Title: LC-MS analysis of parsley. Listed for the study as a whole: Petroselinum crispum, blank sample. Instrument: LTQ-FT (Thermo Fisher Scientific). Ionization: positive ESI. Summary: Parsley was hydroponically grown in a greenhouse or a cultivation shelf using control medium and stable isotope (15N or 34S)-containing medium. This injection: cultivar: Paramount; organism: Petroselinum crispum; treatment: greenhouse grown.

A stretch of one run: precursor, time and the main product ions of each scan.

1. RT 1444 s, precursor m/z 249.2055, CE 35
173.1156 <100.0%>, 114.9239 <42.4%>, 230.9857 <29.2%>, 116.9023 <18.3%>, 174.9645 <11.5%>,
202.9656 <8.3%>, 193.0402 <8.2%>, 100.9428 <6.2%>, 220.8491 <4.5%>

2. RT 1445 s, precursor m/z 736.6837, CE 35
677.7632 <100.0%>, 650.9667 <80.1%>, 617.9335 <33.4%>, 394.2014 <31.1%>, 638.3849 <31.1%>,
588.3002 <28.7%>, 580.1613 <26.6%>

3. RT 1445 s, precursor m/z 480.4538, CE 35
318.2107 <100.0%>, 300.1116 <84.1%>, 351.1565 <36.6%>, 421.1270 <28.7%>, 304.1203 <26.6%>,
276.0580 <26.1%>, 306.6667 <20.2%>, 418.0960 <19.4%>, 463.2128 <17.1%>, 283.1620 <16.0%>

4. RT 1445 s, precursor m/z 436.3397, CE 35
391.1513 <100.0%>, 307.0961 <14.8%>, 418.2343 <14.0%>, 376.1000 <11.0%>, 289.1246 <10.0%>,
260.8899 <4.8%>, 317.9514 <4.8%>, 229.0982 <4.2%>, 274.1820 <4.1%>

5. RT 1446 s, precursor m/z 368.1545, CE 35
132.0190 <100.0%>, 350.0449 <99.2%>, 206.2038 <45.4%>, 322.0436 <24.6%>, 332.1194 <15.7%>,
220.8867 <15.3%>, 237.0285 <15.3%>, 327.6530 <15.2%>, 190.0793 <14.2%>, 287.9882 <11.9%>

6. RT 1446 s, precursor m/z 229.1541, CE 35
141.9989 <100.0%>, 69.9909 <15.9%>, 211.0470 <11.9%>, 169.9334 <11.1%>, 124.0265 <7.5%>

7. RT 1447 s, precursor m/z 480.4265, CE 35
300.1995 <100.0%>, 318.1403 <55.6%>, 319.1895 <18.8%>, 282.0518 <18.7%>, 362.0953 <18.5%>,
435.2902 <17.3%>, 334.1077 <15.4%>, 462.0885 <15.2%>, 349.2775 <10.0%>, 405.2338 <9.6%>

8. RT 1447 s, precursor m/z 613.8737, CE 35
484.1236 <100.0%>, 355.0307 <64.9%>, 595.1608 <16.2%>, 485.1185 <11.3%>, 356.1048 <8.3%>,
466.1336 <4.8%>, 596.3361 <4.5%>

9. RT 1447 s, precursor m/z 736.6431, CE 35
368.1803 <100.0%>, 322.8483 <61.4%>, 428.8600 <47.3%>, 427.9755 <45.4%>, 638.4306 <34.5%>,
605.2321 <34.4%>

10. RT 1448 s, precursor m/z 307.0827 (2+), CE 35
355.1098 <100.0%>, 129.9005 <89.4%>, 298.6443 <88.8%>, 484.1277 <62.6%>, 275.6767 <48.3%>,
269.6743 <33.8%>, 242.6882 <27.9%>, 538.1749 <14.5%>, 356.1824 <11.8%>, 409.1284 <11.3%>

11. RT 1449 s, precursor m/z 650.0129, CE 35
613.1717 <100.0%>, 521.1415 <84.2%>, 501.0311 <66.1%>, 229.0976 <53.4%>, 484.5222 <47.5%>,
640.8179 <41.6%>, 562.0381 <37.9%>, 457.2655 <35.0%>, 392.2343 <21.9%>, 467.8523 <21.9%>

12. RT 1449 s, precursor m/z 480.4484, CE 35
318.0739 <100.0%>, 300.1842 <58.3%>, 282.1989 <45.8%>, 307.8194 <17.7%>, 462.2386 <17.5%>,
361.7490 <10.0%>, 314.9636 <7.8%>, 444.0002 <7.6%>, 288.1082 <7.5%>, 303.2862 <7.4%>

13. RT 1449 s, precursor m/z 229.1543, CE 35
141.9620 <100.0%>, 69.9022 <18.3%>, 211.0477 <10.5%>, 170.0451 <9.5%>, 124.0823 <7.3%>,
113.9800 <4.3%>

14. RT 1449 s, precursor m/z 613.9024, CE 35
484.1050 <100.0%>, 355.0649 <57.8%>, 595.2670 <20.0%>, 485.0890 <12.7%>, 356.0804 <7.4%>,
466.1815 <4.4%>

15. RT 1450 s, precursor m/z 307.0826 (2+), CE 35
355.0907 <100.0%>, 298.6458 <96.0%>, 130.0149 <92.7%>, 484.1336 <65.0%>, 275.6868 <57.7%>,
269.6788 <36.5%>, 242.7050 <25.5%>, 538.2021 <15.3%>, 176.0275 <15.2%>, 356.1986 <13.2%>

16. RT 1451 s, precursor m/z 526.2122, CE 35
508.2858 <100.0%>, 300.0684 <69.8%>, 408.0378 <55.1%>, 451.1569 <52.1%>, 361.3309 <34.4%>,
365.8320 <32.4%>, 364.1431 <29.5%>, 393.0136 <27.3%>, 346.3774 <27.2%>, 412.0567 <26.6%>

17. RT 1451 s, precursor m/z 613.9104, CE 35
484.1735 <100.0%>, 355.0945 <63.3%>, 595.2322 <20.6%>, 485.1891 <11.1%>, 356.1749 <7.2%>,
596.2985 <6.0%>, 466.1290 <5.6%>

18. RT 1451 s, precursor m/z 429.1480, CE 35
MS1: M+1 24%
267.0545 <100.0%>, 149.9186 <13.7%>

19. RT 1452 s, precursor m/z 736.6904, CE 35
389.2017 <100.0%>, 365.4387 <94.2%>, 456.8676 <54.7%>, 719.1816 <39.2%>

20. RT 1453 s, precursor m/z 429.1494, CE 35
267.0391 <100.0%>, 150.0174 <10.5%>, 411.0213 <6.5%>

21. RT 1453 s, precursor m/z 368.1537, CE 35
132.1023 <100.0%>, 349.9132 <45.8%>, 206.1636 <31.7%>, 332.8852 <20.2%>, 340.3854 <18.0%>,
351.1476 <16.2%>, 293.1646 <14.6%>, 237.0922 <12.6%>, 203.0984 <10.4%>, 280.2404 <10.3%>

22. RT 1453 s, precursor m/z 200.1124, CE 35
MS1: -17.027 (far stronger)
181.9640 <100.0%>, 154.0173 <24.4%>, 183.0229 <23.2%>, 159.0086 <23.0%>, 164.0200 <18.6%>,
152.0744 <17.5%>, 169.9799 <14.7%>, 172.0557 <14.6%>, 136.0384 <11.0%>, 122.0773 <10.9%>

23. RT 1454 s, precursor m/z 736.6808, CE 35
718.6047 <100.0%>, 233.4680 <28.6%>, 561.2614 <18.4%>, 308.3354 <11.7%>

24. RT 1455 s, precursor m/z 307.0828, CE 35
129.9109 <100.0%>, 176.1677 <11.9%>, 289.0230 <11.9%>, 163.9842 <11.3%>, 299.2098 <6.4%>,
260.9709 <6.0%>, 243.2195 <4.2%>

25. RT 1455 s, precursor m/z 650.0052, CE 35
520.2689 <100.0%>, 612.9133 <83.1%>, 521.0491 <79.8%>, 631.1760 <63.8%>, 481.2161 <33.3%>,
354.9627 <32.3%>, 299.7280 <30.6%>, 531.3469 <28.8%>, 605.7335 <28.8%>, 332.0818 <21.4%>

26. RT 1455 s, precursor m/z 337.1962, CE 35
175.1446 <100.0%>, 290.9594 <57.0%>, 206.0312 <44.0%>, 319.0988 <27.0%>, 320.0075 <27.0%>,
130.0322 <20.0%>, 174.0766 <13.8%>, 216.9637 <11.1%>, 309.2346 <9.3%>, 250.2843 <6.9%>

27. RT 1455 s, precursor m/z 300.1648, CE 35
286.1756 <100.0%>, 281.9971 <22.6%>, 202.1568 <12.4%>, 283.0125 <8.8%>

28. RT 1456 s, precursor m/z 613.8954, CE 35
484.0904 <100.0%>, 355.0627 <50.1%>, 595.0967 <15.9%>, 485.0891 <15.1%>, 356.0788 <8.7%>,
596.1304 <6.5%>

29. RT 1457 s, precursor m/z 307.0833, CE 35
129.9070 <100.0%>, 164.0255 <16.4%>, 175.9769 <15.6%>, 289.0478 <13.9%>, 261.0084 <10.5%>,
288.2546 <5.1%>, 299.1746 <4.8%>, 278.7349 <4.2%>

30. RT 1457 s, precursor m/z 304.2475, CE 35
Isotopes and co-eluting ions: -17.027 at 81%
286.1310 <100.0%>, 286.9678 <66.4%>, 142.1612 <26.2%>, 262.7314 <15.1%>, 280.7764 <11.1%>,
204.0366 <10.1%>, 240.8522 <7.4%>, 294.8826 <7.0%>, 258.1698 <7.0%>, 268.1875 <6.3%>

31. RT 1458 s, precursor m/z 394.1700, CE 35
246.9467 <100.0%>, 349.8030 <50.0%>, 197.0637 <46.9%>, 358.3142 <26.3%>, 179.0547 <25.8%>,
376.2711 <19.1%>, 228.9498 <17.4%>, 335.2047 <14.2%>, 137.0428 <10.5%>, 364.1491 <10.4%>

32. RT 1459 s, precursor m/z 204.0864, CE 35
186.0188 <100.0%>, 167.9879 <92.0%>, 113.9325 <76.4%>, 145.0488 <69.2%>, 125.9129 <52.7%>,
144.0056 <50.8%>, 162.9963 <39.8%>, 158.1203 <36.9%>, 187.0520 <31.2%>, 156.0054 <26.3%>

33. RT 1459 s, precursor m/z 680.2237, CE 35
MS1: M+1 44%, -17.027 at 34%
364.8842 <100.0%>, 298.8226 <70.7%>, 472.8547 <68.5%>, 662.3230 <58.3%>, 663.0198 <56.0%>,
488.6539 <39.5%>, 644.7672 <31.5%>, 286.8367 <26.3%>, 322.9246 <26.0%>, 280.9756 <19.8%>

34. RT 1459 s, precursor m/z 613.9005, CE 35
484.0637 <100.0%>, 355.1177 <68.2%>, 595.3204 <27.1%>, 356.2338 <21.2%>, 485.2195 <16.2%>,
596.4091 <8.6%>

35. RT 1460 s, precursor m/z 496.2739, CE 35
478.1142 <100.0%>, 166.8318 <44.0%>, 236.9223 <34.2%>, 333.9886 <22.9%>, 378.1957 <22.6%>,
364.0850 <18.5%>, 367.0001 <17.1%>, 311.8863 <15.0%>, 448.1251 <13.1%>, 337.0723 <11.6%>

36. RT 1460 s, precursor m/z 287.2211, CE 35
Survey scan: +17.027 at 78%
269.1619 <100.0%>, 203.0417 <95.9%>, 225.0486 <85.8%>, 124.9101 <54.2%>, 174.9065 <42.6%>,
270.3121 <32.8%>, 274.8785 <32.0%>, 245.1810 <22.1%>, 186.9183 <21.6%>, 240.9294 <18.8%>

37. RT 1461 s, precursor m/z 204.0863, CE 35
168.0241 <100.0%>, 186.0820 <96.1%>, 59.9039 <90.9%>, 145.0413 <85.4%>, 113.9537 <78.2%>,
125.9141 <76.0%>, 163.0075 <50.0%>, 143.9312 <49.7%>, 137.9775 <33.9%>, 187.0587 <27.5%>

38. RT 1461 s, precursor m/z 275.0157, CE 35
257.0275 <100.0%>, 209.1038 <47.8%>, 155.1443 <32.5%>, 179.1406 <22.2%>, 256.0904 <19.4%>,
221.0969 <16.4%>, 239.0235 <14.7%>, 229.1545 <12.4%>, 157.0355 <9.7%>, 247.3108 <9.4%>

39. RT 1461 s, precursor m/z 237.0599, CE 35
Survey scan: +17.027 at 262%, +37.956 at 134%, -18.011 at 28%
219.0252 <100.0%>, 146.0798 <83.7%>, 191.9883 <61.0%>, 165.9538 <34.7%>, 209.0650 <30.6%>,
219.9430 <28.1%>, 180.1291 <20.4%>, 221.0119 <14.7%>, 191.0744 <13.8%>, 167.0574 <7.6%>

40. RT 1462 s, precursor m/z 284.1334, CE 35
248.8006 <100.0%>, 265.3171 <36.2%>, 266.1898 <34.9%>, 270.1713 <19.8%>, 151.9092 <18.8%>,
135.0324 <17.5%>, 109.0522 <16.7%>, 104.9699 <14.4%>, 95.0002 <12.3%>, 267.1391 <11.7%>

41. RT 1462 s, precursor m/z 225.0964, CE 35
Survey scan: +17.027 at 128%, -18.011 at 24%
206.9723 <100.0%>, 209.1052 <20.9%>, 181.0835 <11.9%>, 189.0413 <10.7%>, 183.9698 <9.0%>,
197.0117 <7.5%>, 161.0316 <6.9%>, 208.0291 <6.8%>, 179.0801 <6.6%>, 104.9284 <6.6%>

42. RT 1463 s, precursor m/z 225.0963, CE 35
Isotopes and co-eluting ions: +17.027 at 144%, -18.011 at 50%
206.9832 <100.0%>, 209.0550 <24.3%>, 181.0347 <11.9%>, 147.0667 <9.0%>, 208.0707 <8.3%>,
179.0013 <6.7%>, 189.0228 <6.3%>, 183.9518 <6.3%>, 104.9774 <5.0%>, 165.0814 <5.0%>

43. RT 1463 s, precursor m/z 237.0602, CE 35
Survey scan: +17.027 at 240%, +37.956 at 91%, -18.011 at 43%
218.9990 <100.0%>, 146.0594 <74.5%>, 192.1164 <68.9%>, 166.0844 <51.0%>, 219.9613 <30.4%>,
209.1507 <26.0%>, 191.1101 <25.1%>, 221.0160 <10.0%>, 180.1775 <8.8%>, 179.1067 <8.6%>

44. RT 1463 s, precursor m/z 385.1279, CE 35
250.0527 <100.0%>, 135.9691 <85.3%>, 133.9240 <43.1%>, 232.0936 <7.1%>, 367.3027 <4.4%>

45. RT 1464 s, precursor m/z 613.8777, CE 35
484.1169 <100.0%>, 355.1910 <64.6%>, 595.2148 <18.6%>, 356.2322 <15.0%>, 485.2618 <14.4%>,
466.2905 <9.6%>, 451.1808 <6.1%>

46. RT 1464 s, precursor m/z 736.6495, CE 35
718.2892 <100.0%>, 696.7819 <87.4%>, 521.9943 <66.5%>, 647.9080 <64.5%>, 584.2952 <30.0%>

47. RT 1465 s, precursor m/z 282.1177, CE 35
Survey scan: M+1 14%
199.9930 <100.0%>, 264.2323 <86.1%>, 246.2853 <45.8%>, 266.1660 <34.8%>, 263.2543 <30.3%>,
235.8017 <29.6%>, 237.0390 <22.9%>, 234.1374 <17.7%>, 254.2593 <10.7%>, 192.9871 <10.4%>

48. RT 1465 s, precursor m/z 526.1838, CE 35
508.1276 <100.0%>, 408.1989 <95.3%>, 465.7641 <47.4%>, 300.2305 <33.8%>, 482.2195 <30.2%>,
427.9878 <28.8%>, 293.1429 <24.2%>, 198.9994 <24.0%>, 364.1671 <19.0%>, 451.1212 <18.6%>

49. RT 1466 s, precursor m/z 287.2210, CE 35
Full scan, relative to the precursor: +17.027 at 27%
269.0449 <100.0%>, 202.9067 <58.2%>, 224.9763 <37.2%>, 277.9767 <18.4%>, 174.9341 <16.3%>,
270.1684 <10.7%>, 187.0594 <10.5%>, 222.9995 <9.2%>, 189.1061 <8.7%>, 241.1028 <7.0%>

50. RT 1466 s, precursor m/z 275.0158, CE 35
257.0742 <100.0%>, 209.1207 <40.6%>, 155.0127 <24.9%>, 255.9457 <20.2%>, 157.0064 <20.0%>,
221.0242 <18.7%>, 239.1080 <16.9%>, 125.1328 <13.8%>, 228.9615 <11.5%>, 211.0352 <10.6%>

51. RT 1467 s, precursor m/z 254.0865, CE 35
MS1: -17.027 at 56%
218.9537 <100.0%>, 210.1012 <11.0%>, 208.1044 <7.3%>, 205.9396 <4.7%>

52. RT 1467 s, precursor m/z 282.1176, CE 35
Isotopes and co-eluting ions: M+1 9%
266.1146 <100.0%>, 199.8631 <78.5%>, 264.2583 <52.4%>, 237.1760 <32.9%>, 236.0261 <25.3%>,
208.1440 <24.0%>, 193.1627 <23.1%>, 246.1312 <20.9%>, 174.0201 <15.1%>, 175.2087 <13.8%>

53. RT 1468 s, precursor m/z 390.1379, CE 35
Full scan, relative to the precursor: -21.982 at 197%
372.1090 <100.0%>, 210.0990 <16.3%>, 228.1852 <12.8%>, 192.0613 <4.6%>, 328.2638 <4.2%>

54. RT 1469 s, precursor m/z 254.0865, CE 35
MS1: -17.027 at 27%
219.0459 <100.0%>, 208.0746 <13.8%>, 210.0911 <13.3%>, 206.1559 <8.4%>, 194.1582 <5.3%>,
176.1492 <5.0%>, 139.9124 <4.4%>

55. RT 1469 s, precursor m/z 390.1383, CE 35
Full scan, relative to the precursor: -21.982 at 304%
372.1479 <100.0%>, 210.1230 <17.7%>, 228.0329 <12.6%>

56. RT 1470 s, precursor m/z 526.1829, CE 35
466.0664 <100.0%>, 434.0529 <59.8%>, 489.9797 <41.7%>, 195.9020 <41.6%>, 307.0970 <37.5%>,
335.2651 <37.4%>, 350.2522 <36.0%>, 397.0418 <31.4%>, 508.1259 <30.5%>, 398.0244 <29.2%>

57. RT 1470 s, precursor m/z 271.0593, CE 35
152.9925 <100.0%>, 203.0612 <72.2%>, 253.1810 <41.6%>, 225.1476 <25.0%>, 229.1497 <19.5%>,
243.1673 <19.2%>, 144.9770 <16.5%>, 211.2281 <14.6%>, 234.2659 <10.8%>, 262.1074 <10.6%>

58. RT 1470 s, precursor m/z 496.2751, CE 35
478.1780 <100.0%>, 311.7051 <45.3%>, 346.9861 <17.2%>, 149.0833 <13.9%>, 367.2495 <11.8%>,
321.1339 <10.9%>, 333.2235 <10.2%>, 345.8977 <10.1%>, 335.2155 <9.0%>, 452.1570 <8.9%>

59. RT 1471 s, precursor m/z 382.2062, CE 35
131.9938 <100.0%>, 364.1338 <42.9%>, 235.0292 <41.8%>, 253.0816 <18.9%>, 251.1980 <8.9%>,
220.0845 <8.6%>, 336.2092 <8.2%>, 273.1576 <7.0%>, 292.2765 <6.8%>, 337.3253 <6.3%>

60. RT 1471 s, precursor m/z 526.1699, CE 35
397.2471 <100.0%>, 357.7007 <68.8%>, 300.2019 <61.9%>, 508.1121 <56.7%>, 379.1583 <53.7%>,
304.0980 <48.8%>, 408.3809 <46.3%>, 466.4412 <45.2%>, 361.0667 <43.9%>, 364.3164 <43.1%>

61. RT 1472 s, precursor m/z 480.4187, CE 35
300.1039 <100.0%>, 462.0716 <89.4%>, 318.0824 <64.1%>, 435.4410 <49.3%>, 282.2491 <38.7%>,
462.9786 <30.5%>, 452.2464 <22.1%>, 281.2285 <14.9%>, 297.0067 <14.8%>, 362.0433 <14.4%>

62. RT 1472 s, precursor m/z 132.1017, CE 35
85.9297 <100.0%>

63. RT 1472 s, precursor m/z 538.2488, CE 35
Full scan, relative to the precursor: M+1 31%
226.9719 <100.0%>, 520.1180 <53.3%>, 522.2189 <37.8%>, 334.0557 <35.4%>, 409.1381 <28.3%>,
294.2734 <19.1%>, 521.1122 <18.7%>, 209.1576 <16.6%>, 167.0643 <13.8%>, 436.5352 <9.6%>

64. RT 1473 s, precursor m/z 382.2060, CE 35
132.0394 <100.0%>, 235.1166 <38.1%>, 363.9939 <24.6%>, 252.8324 <17.3%>, 251.0984 <13.8%>,
365.0229 <13.0%>, 347.0689 <10.3%>, 220.1744 <7.9%>, 321.9961 <6.3%>, 307.1968 <5.1%>

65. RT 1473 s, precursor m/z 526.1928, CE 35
300.0939 <100.0%>, 508.3371 <80.4%>, 397.2147 <67.7%>, 364.2874 <62.1%>, 337.0685 <51.0%>,
408.2296 <45.4%>, 347.1489 <45.3%>, 517.9001 <40.9%>, 392.0383 <39.7%>, 490.1320 <39.7%>

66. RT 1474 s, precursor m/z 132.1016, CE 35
85.9418 <100.0%>

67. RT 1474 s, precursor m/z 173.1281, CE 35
144.9673 <100.0%>, 154.9594 <86.3%>, 141.0084 <45.0%>, 131.9245 <34.8%>, 112.8970 <30.6%>,
127.0471 <28.8%>, 163.7980 <28.1%>, 84.9788 <21.3%>, 83.9858 <15.2%>, 137.0448 <14.3%>

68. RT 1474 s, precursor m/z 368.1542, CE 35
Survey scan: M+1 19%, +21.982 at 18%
133.0046 <100.0%>, 131.9647 <90.4%>, 327.2202 <37.7%>, 351.0660 <19.1%>, 323.2386 <13.7%>,
207.1104 <13.4%>, 189.1248 <11.3%>, 333.1631 <9.1%>, 238.1295 <8.4%>, 283.1596 <7.6%>

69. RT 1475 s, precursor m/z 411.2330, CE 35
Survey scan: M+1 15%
282.0853 <100.0%>, 280.3479 <90.2%>, 293.1528 <87.2%>, 393.0570 <63.6%>, 279.7042 <44.8%>,
335.9586 <35.7%>, 351.0360 <34.5%>, 248.9580 <33.6%>, 263.7607 <31.7%>, 393.9931 <30.2%>

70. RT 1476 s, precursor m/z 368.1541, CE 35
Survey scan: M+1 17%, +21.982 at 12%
132.0523 <100.0%>, 133.0995 <87.6%>, 327.2447 <25.5%>, 350.8517 <21.0%>, 323.0463 <10.4%>,
283.2527 <10.2%>, 352.7440 <8.2%>, 309.9868 <7.7%>, 207.2187 <6.8%>, 182.1242 <6.8%>

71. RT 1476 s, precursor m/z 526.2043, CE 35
300.1922 <100.0%>, 507.9850 <95.9%>, 394.0525 <77.3%>, 482.0617 <61.3%>, 466.3517 <57.5%>,
368.1809 <42.4%>, 408.4009 <39.7%>, 478.0056 <35.6%>, 322.1580 <32.8%>, 165.1987 <32.1%>

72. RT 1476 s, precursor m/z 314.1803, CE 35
132.0550 <100.0%>, 296.2118 <77.7%>, 278.8191 <58.1%>, 296.9692 <40.4%>, 134.9170 <18.5%>,
300.0122 <15.7%>, 286.0190 <13.8%>, 181.9664 <10.0%>, 152.0122 <8.4%>, 261.0725 <8.0%>

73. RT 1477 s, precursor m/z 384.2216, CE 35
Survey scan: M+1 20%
132.0396 <100.0%>, 252.9942 <6.7%>

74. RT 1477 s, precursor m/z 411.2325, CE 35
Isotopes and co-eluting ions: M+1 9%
282.1191 <100.0%>, 393.1802 <96.1%>, 292.8702 <59.4%>, 280.2989 <35.2%>, 132.0223 <34.8%>,
249.0363 <23.9%>, 321.7239 <22.9%>, 352.1394 <22.8%>, 336.0707 <21.8%>, 351.1508 <21.4%>

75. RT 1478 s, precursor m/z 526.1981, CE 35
507.9067 <100.0%>, 397.2495 <96.8%>, 364.2890 <64.5%>, 508.5250 <61.9%>, 480.1292 <61.3%>,
465.9695 <60.6%>, 408.0811 <45.2%>, 184.1444 <35.5%>, 436.0338 <30.2%>, 215.1537 <28.5%>

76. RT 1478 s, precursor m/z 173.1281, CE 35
154.9972 <100.0%>, 144.9866 <37.8%>, 140.9535 <27.7%>, 74.9318 <24.6%>, 127.0410 <17.1%>,
132.0534 <15.6%>, 128.9004 <12.1%>, 156.0357 <10.4%>, 76.9162 <8.4%>, 131.0300 <8.2%>

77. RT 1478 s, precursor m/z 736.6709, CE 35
605.7856 <100.0%>, 543.8185 <74.4%>, 556.2076 <50.6%>, 601.7932 <50.2%>, 391.2319 <48.6%>,
398.0183 <47.4%>, 618.8675 <47.3%>, 718.4140 <41.5%>, 470.1027 <39.8%>, 616.9529 <39.8%>

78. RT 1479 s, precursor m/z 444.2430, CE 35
150.9922 <100.0%>, 312.9324 <47.6%>, 400.2866 <13.3%>

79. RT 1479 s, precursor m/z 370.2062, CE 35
132.0105 <100.0%>, 208.1006 <12.7%>

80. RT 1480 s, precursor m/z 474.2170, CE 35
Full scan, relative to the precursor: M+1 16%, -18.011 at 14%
311.8396 <100.0%>, 324.6744 <69.7%>, 456.2054 <54.0%>, 294.0486 <49.7%>, 342.7091 <26.2%>,
145.0007 <26.1%>, 362.3632 <25.3%>, 289.0128 <23.9%>, 438.2638 <23.8%>, 439.3158 <18.9%>

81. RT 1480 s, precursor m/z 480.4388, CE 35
462.1817 <100.0%>, 318.0811 <66.1%>, 452.2745 <51.9%>, 435.1773 <42.1%>, 463.0920 <39.4%>,
349.0822 <18.6%>, 181.9515 <17.7%>, 334.2850 <14.4%>, 297.0626 <12.4%>, 381.1867 <11.9%>

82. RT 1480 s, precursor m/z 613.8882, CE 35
484.0706 <100.0%>, 355.1123 <45.0%>, 595.2292 <29.0%>, 485.1275 <26.9%>, 596.1747 <21.4%>,
356.1360 <6.4%>, 466.2339 <5.8%>, 516.0662 <5.5%>, 289.1693 <4.9%>

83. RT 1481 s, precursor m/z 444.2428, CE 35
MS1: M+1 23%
151.0812 <100.0%>, 312.9861 <50.5%>, 312.3056 <12.1%>, 400.2052 <11.0%>

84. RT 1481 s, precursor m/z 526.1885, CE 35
465.8289 <100.0%>, 395.1017 <66.1%>, 364.0104 <64.6%>, 508.0934 <64.4%>, 300.3385 <47.9%>,
351.1973 <34.9%>, 479.9642 <32.5%>, 464.0728 <32.2%>, 490.1263 <29.2%>, 456.1248 <24.3%>

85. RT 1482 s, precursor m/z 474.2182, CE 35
293.9305 <100.0%>, 311.8911 <95.9%>, 343.1102 <81.1%>, 456.2273 <68.0%>, 324.9906 <41.5%>,
181.0913 <39.7%>, 338.1803 <28.5%>, 386.1235 <25.2%>, 162.9892 <24.6%>, 414.3893 <23.7%>

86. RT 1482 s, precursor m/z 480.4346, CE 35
462.1681 <100.0%>, 435.2449 <66.6%>, 318.1141 <59.1%>, 463.1668 <45.8%>, 452.1621 <33.7%>,
282.1023 <29.0%>, 349.0880 <22.0%>, 374.2759 <20.8%>, 334.1572 <18.6%>, 350.9850 <18.1%>

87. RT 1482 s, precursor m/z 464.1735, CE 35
332.1301 <100.0%>, 446.1575 <8.9%>, 314.2278 <8.1%>, 170.0417 <5.4%>

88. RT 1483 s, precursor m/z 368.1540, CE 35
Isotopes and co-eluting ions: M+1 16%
132.0830 <100.0%>

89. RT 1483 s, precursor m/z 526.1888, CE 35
517.2708 <100.0%>, 508.2430 <76.4%>, 335.1490 <48.4%>, 465.9910 <45.6%>, 395.2103 <39.1%>,
346.2675 <35.8%>, 397.3005 <29.1%>, 509.1370 <26.5%>, 405.7280 <22.8%>, 296.0880 <21.9%>

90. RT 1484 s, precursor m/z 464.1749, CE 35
332.1085 <100.0%>, 446.1870 <7.9%>, 314.1298 <7.9%>, 170.0827 <5.0%>

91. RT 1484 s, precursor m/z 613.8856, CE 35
484.1491 <100.0%>, 355.1489 <53.0%>, 485.2394 <12.5%>, 595.1381 <11.8%>, 452.2453 <6.2%>

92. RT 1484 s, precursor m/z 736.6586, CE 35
693.1443 <100.0%>, 534.2157 <27.5%>, 700.9642 <23.7%>, 483.9809 <16.6%>, 406.8506 <14.3%>,
670.4296 <12.8%>, 574.3054 <12.8%>, 638.1227 <9.1%>

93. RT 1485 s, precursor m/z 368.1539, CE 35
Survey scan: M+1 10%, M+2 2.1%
132.0669 <100.0%>

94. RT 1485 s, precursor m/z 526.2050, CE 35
508.1702 <100.0%>, 465.9379 <76.4%>, 517.8232 <37.5%>, 408.2321 <33.4%>, 397.3262 <32.8%>,
421.2786 <29.5%>, 337.1583 <24.6%>, 202.1163 <23.7%>, 182.1714 <21.2%>, 299.9407 <21.1%>

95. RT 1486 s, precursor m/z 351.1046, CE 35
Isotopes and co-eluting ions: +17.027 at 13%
333.1892 <100.0%>, 257.1056 <23.0%>, 138.9426 <15.2%>, 278.9087 <12.8%>, 315.1572 <9.1%>,
342.8202 <8.4%>, 313.7642 <5.9%>, 109.0792 <5.4%>, 319.3891 <5.0%>, 323.1655 <5.0%>

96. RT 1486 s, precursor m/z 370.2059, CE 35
131.9941 <100.0%>, 208.0347 <6.6%>

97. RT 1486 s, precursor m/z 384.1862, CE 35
132.0360 <100.0%>

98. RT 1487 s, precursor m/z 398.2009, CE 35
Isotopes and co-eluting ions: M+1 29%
132.0507 <100.0%>, 380.1664 <9.2%>, 236.1141 <9.1%>, 381.0952 <4.5%>

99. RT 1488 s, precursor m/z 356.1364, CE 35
193.9706 <100.0%>, 177.1012 <19.6%>, 175.9962 <16.2%>, 225.0078 <10.0%>, 338.2369 <9.7%>

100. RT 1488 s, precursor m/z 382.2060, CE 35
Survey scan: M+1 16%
132.0376 <100.0%>, 366.1955 <5.5%>

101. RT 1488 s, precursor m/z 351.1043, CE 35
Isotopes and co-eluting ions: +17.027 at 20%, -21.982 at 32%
333.1610 <100.0%>, 257.0609 <25.8%>, 286.7465 <23.4%>, 139.0448 <9.7%>, 129.9997 <8.9%>,
307.3102 <7.2%>, 305.0580 <5.1%>, 323.0782 <4.3%>, 309.2937 <4.2%>

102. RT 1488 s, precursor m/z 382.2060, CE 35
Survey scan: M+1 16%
132.0903 <100.0%>, 365.1100 <95.3%>, 133.0598 <61.9%>, 263.1465 <50.4%>, 221.0833 <19.4%>,
347.1292 <15.7%>, 244.9855 <8.4%>, 348.0954 <7.8%>, 202.9510 <5.9%>, 217.0632 <5.4%>

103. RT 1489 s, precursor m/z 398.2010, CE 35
132.0368 <100.0%>, 236.2326 <12.6%>, 381.1022 <11.2%>, 380.1252 <10.2%>

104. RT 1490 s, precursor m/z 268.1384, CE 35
170.0370 <100.0%>, 250.1451 <94.3%>, 88.9250 <49.4%>, 136.0476 <36.6%>, 250.9351 <31.7%>,
232.0282 <8.8%>, 222.1590 <8.5%>, 151.9819 <7.9%>, 232.9880 <7.7%>, 252.9764 <7.7%>

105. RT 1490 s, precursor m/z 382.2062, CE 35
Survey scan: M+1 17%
365.1496 <100.0%>, 132.0195 <88.3%>, 263.1005 <75.2%>, 133.0870 <75.0%>, 347.1909 <16.8%>,
203.0029 <13.5%>, 245.1247 <12.2%>, 220.8667 <8.0%>, 367.7032 <4.7%>, 235.0950 <4.5%>

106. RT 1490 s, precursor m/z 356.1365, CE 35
193.9282 <100.0%>, 177.0778 <22.0%>, 176.0943 <21.8%>, 338.2033 <9.3%>, 225.0417 <7.2%>

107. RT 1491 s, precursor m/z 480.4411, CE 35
318.0824 <100.0%>, 462.0739 <67.4%>, 435.1354 <40.2%>, 300.0966 <37.3%>, 282.1275 <31.7%>,
463.2263 <29.4%>, 351.1771 <23.6%>, 361.9746 <20.3%>, 348.9752 <18.7%>, 181.9814 <15.0%>

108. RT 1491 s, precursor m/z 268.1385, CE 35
250.1024 <100.0%>, 169.9359 <88.0%>, 89.0475 <38.6%>, 250.9571 <36.7%>, 136.0549 <32.9%>,
233.0482 <18.2%>, 232.1221 <14.3%>, 222.0737 <11.4%>, 252.9262 <9.4%>, 249.3062 <9.4%>

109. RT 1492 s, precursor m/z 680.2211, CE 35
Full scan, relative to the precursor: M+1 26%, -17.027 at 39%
662.9088 <100.0%>, 662.2733 <91.4%>, 254.9007 <55.4%>, 473.0321 <39.4%>, 339.1510 <30.2%>,
299.1756 <26.9%>, 470.7664 <26.2%>, 453.8467 <23.9%>, 436.6932 <22.5%>, 498.0962 <18.7%>

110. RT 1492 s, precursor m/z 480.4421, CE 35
462.0841 <100.0%>, 318.1170 <65.5%>, 282.2630 <38.5%>, 435.1616 <33.2%>, 434.0234 <30.6%>,
305.1013 <28.1%>, 463.2895 <21.2%>, 272.1164 <16.1%>, 393.0285 <15.3%>, 299.9510 <15.0%>

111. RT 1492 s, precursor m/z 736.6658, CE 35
605.4004 <100.0%>, 572.5163 <91.5%>, 532.8315 <57.7%>, 718.5081 <57.4%>, 574.3401 <33.7%>,
679.0626 <31.5%>, 376.9664 <29.2%>, 607.4360 <25.0%>, 496.0439 <24.9%>, 396.6916 <22.8%>

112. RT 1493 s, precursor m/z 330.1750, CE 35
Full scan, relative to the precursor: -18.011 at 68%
312.9586 <100.0%>, 312.1894 <48.2%>, 168.1451 <29.9%>, 151.0212 <24.8%>, 286.2714 <10.0%>,
321.2167 <9.1%>, 232.9883 <7.4%>, 285.0699 <7.0%>, 294.1838 <6.8%>, 149.9301 <6.3%>

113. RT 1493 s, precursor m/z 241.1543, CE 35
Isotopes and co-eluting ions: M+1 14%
196.0322 <100.0%>, 128.0020 <28.2%>, 83.9643 <21.6%>, 144.0882 <14.6%>, 223.1023 <6.4%>,
213.1427 <6.2%>, 168.0272 <4.6%>

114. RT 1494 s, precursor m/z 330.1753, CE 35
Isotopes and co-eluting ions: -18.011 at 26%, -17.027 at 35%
313.0787 <100.0%>, 312.3035 <59.6%>, 151.1313 <31.8%>, 167.9963 <18.0%>, 150.0880 <11.7%>,
288.7276 <7.5%>, 295.2017 <6.8%>, 253.2806 <6.6%>, 323.7415 <5.5%>, 167.0978 <4.8%>

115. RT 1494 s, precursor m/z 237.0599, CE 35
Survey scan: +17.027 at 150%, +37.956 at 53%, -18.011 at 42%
145.9276 <100.0%>, 192.0213 <62.8%>, 219.0101 <51.5%>, 166.0431 <44.3%>, 191.0422 <22.3%>,
219.9803 <22.1%>, 209.0601 <21.4%>, 220.9910 <15.7%>, 180.0830 <11.2%>, 167.0709 <9.1%>

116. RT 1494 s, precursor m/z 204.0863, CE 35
134.0551 <100.0%>, 158.1004 <82.7%>, 186.0361 <82.6%>, 168.0107 <81.9%>, 59.9083 <71.2%>,
113.9515 <58.3%>, 125.9384 <54.2%>, 145.0023 <52.3%>, 162.9564 <51.1%>, 144.0665 <32.4%>

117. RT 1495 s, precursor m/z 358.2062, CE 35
151.0410 <100.0%>, 312.7832 <16.4%>

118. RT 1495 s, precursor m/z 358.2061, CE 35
150.9877 <100.0%>, 312.8571 <16.1%>
